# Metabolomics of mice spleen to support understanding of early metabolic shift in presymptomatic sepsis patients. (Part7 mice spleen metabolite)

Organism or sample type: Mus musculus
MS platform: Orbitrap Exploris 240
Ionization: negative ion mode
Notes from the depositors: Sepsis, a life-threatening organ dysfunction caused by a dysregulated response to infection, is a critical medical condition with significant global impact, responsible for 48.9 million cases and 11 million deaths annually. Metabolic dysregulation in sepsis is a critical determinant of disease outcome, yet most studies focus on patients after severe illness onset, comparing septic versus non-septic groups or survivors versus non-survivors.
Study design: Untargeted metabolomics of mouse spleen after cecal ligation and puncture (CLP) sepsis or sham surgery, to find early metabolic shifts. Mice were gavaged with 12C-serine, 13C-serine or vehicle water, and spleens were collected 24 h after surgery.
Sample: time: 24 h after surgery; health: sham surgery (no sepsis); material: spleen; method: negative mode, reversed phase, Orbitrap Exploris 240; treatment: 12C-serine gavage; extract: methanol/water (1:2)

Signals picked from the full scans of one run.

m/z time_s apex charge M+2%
336.170 379 7.5e4 - -
342.058 379 5.4e4 - -
487.011 379 5.3e4 - -
298.177 379 4.0e4 - -
378.203 380 2.9e5 - -
331.081 380 2.1e5 - -
345.125 380 1.9e5 - -
362.054 380 1.4e5 - -
442.065 380 1.3e5 - -
365.131 380 1.3e5 - -
377.027 380 1.1e5 - -
342.123 380 7.9e4 - -
433.044 380 6.6e4 - -
287.115 380 6.5e4 - -
320.041 380 5.3e4 - -
438.074 380 4.9e4 - -
480.208 380 4.4e4 - -
203.087 380 4.3e4 - -
352.025 380 3.8e4 - -
727.335 380 1.6e5 2 -
432.037 380 6.9e4 - -
428.045 380 3.8e4 - -
290.115 381 2.3e5 - -
165.019 381 1.6e5 - -
834.904 381 9.5e4 - -
859.945 381 8.7e4 - -
362.172 381 6.9e4 - -
219.845 382 1.7e5 - -
691.817 382 8.7e4 2 -
197.808 382 4.7e4 - -
505.192 382 4.3e4 - -
195.811 382 3.6e4 - -
317.126 382 2.4e5 - -
398.034 382 1.4e5 - -
408.063 382 1.3e5 - -
221.843 382 1.1e5 - -
625.820 382 8.1e4 - -
121.029 382 8.0e4 - -
388.005 382 6.3e4 - -
133.907 382 5.9e4 - -
265.851 382 4.0e4 - -
259.130 382 4.0e4 - -
402.179 383 1.6e5 - -
648.301 383 1.4e5 - -
331.141 383 1.1e5 - -
679.822 383 1.0e5 2 -
260.104 383 9.6e4 - -
528.268 383 6.6e4 - -
444.197 384 1.1e5 - -
755.367 384 1.0e5 2 -
364.188 384 6.2e4 - -
366.180 384 6.1e4 - -
709.858 384 1.4e5 2 -
293.114 384 1.1e5 - -
261.088 384 9.8e4 - -
344.219 384 7.1e4 - -
112.990 384 3.9e4 - -
304.130 385 1.7e5 - -
315.096 385 1.5e5 - -
366.011 385 1.5e5 - -
419.042 385 1.2e5 - -
406.051 385 1.0e5 - -
376.040 385 1.0e5 - -
690.347 385 9.9e4 - -
336.106 385 9.0e4 - -
772.845 385 6.0e4 - -
102.934 386 4.8e4 - -
778.458 386 5.1e4 - -
204.897 386 4.8e4 - -
788.935 387 1.9e5 2 -
438.073 387 1.8e5 - -
407.144 387 1.5e5 - -
428.044 387 1.3e5 - -
715.824 387 1.3e5 2 -
418.016 387 8.1e4 - -
393.075 387 7.7e4 - -
300.135 387 7.0e4 - -
361.138 387 6.4e4 - -
889.455 387 4.6e4 2 -
332.125 388 1.5e5 - -
330.204 388 9.4e4 - -
961.982 388 7.8e4 - -
954.976 388 5.1e4 - -
314.209 388 1.2e5 - -
213.964 388 1.2e5 - -
428.202 388 6.0e4 - -
427.220 388 4.4e4 - -
798.438 388 4.4e4 - -
388.094 389 1.6e5 - -
378.065 389 1.5e5 - -
890.978 389 1.0e5 2 -
368.036 389 6.9e4 - -
848.418 389 5.7e4 2 -
269.975 389 4.3e4 - -
348.158 389 3.8e4 - -
446.158 390 1.7e5 - -
686.830 390 1.0e5 - -
406.050 390 2.5e5 1 -
396.021 390 1.7e5 - -
456.294 390 1.5e5 - -
375.121 390 1.2e5 - -
385.993 390 8.7e4 - -
371.266 390 7.2e4 - -
419.197 390 5.7e4 - -
499.239 391 1.6e5 - -
318.110 391 1.5e5 - -
421.223 391 1.0e5 - -
271.166 391 7.8e4 - -
377.133 392 3.0e5 - -
230.997 392 2.7e5 - -
363.065 392 2.1e5 - -
331.128 392 1.7e5 - -
365.065 392 1.1e5 - -
353.036 392 1.1e5 - -
385.246 392 9.2e4 - -
399.273 392 9.2e4 - -
300.193 392 8.8e4 - -
399.115 392 8.4e4 - -
406.067 392 8.4e4 - -
476.050 392 8.2e4 - -
404.068 392 8.0e4 - -
421.040 392 7.6e4 - -
431.052 392 6.8e4 - -
362.057 392 6.5e4 - -
411.011 392 5.9e4 - -
508.996 392 5.7e4 - -
257.049 392 5.7e4 - -
367.061 392 4.6e4 - -
466.021 392 4.1e4 - -
352.028 392 3.9e4 - -
449.204 392 1.9e5 1 -
916.461 392 1.4e5 3 -
440.035 392 7.0e4 - -
878.118 392 5.9e4 3 -
760.426 393 6.0e4 - -
868.424 393 4.8e4 - -
343.198 394 7.3e4 - -
444.197 394 1.8e5 - -
833.957 394 1.6e5 2 -
447.074 394 8.5e4 - -
370.139 394 4.3e4 - -
654.335 395 1.3e5 2 -
472.058 395 1.1e5 - -
316.188 395 8.1e4 - -
462.029 395 7.6e4 - -
395.123 395 7.2e4 - -
427.060 395 6.5e4 - -
538.747 395 5.5e4 - -
368.036 396 2.3e5 1 68
343.096 396 1.3e5 - -
311.159 396 1.2e5 - -
375.171 396 9.5e4 - -
357.164 396 9.5e4 - -
403.200 396 6.9e4 - -
456.294 396 6.8e4 - -
645.811 396 6.0e4 - -
391.042 396 4.8e4 - -
411.084 396 4.5e4 - -
407.215 396 2.8e5 - -
390.225 396 2.6e5 1 -
286.177 396 2.4e5 - -
300.193 396 2.2e5 - -
344.219 396 1.5e5 - -
413.204 396 1.1e5 - -
462.200 396 1.1e5 - -
366.146 396 7.7e4 - -
401.071 396 6.5e4 - -
479.190 397 2.2e5 - -
452.171 397 1.0e5 - -
475.177 397 9.6e4 - -
416.194 397 8.8e4 - -
517.196 397 7.5e4 - -
92.920 398 9.0e4 - -
555.316 398 6.3e4 - -
259.130 398 9.7e4 - -
390.204 398 8.8e4 - -
154.974 398 4.2e4 - -
334.123 399 7.3e4 - -
598.271 400 1.6e5 - -
326.209 400 1.5e5 - -
905.461 400 8.7e4 - -
292.131 400 8.4e4 - -
520.254 400 8.2e4 - -
573.764 400 5.6e4 - -
159.066 400 5.5e4 - -
380.230 400 5.0e4 - -
364.201 400 2.1e5 - -
373.188 400 2.1e5 - -
391.220 400 1.1e5 - -
241.119 400 1.0e5 - -
417.112 400 5.2e4 - -
905.962 400 4.6e4 - -
378.065 401 2.0e5 - -
954.803 401 1.2e5 3 -
916.459 401 6.2e4 3 -
133.907 401 5.5e4 - -
368.036 402 8.9e4 - -
440.035 402 1.6e5 - -
330.204 402 1.2e5 - -
430.006 402 1.2e5 - -
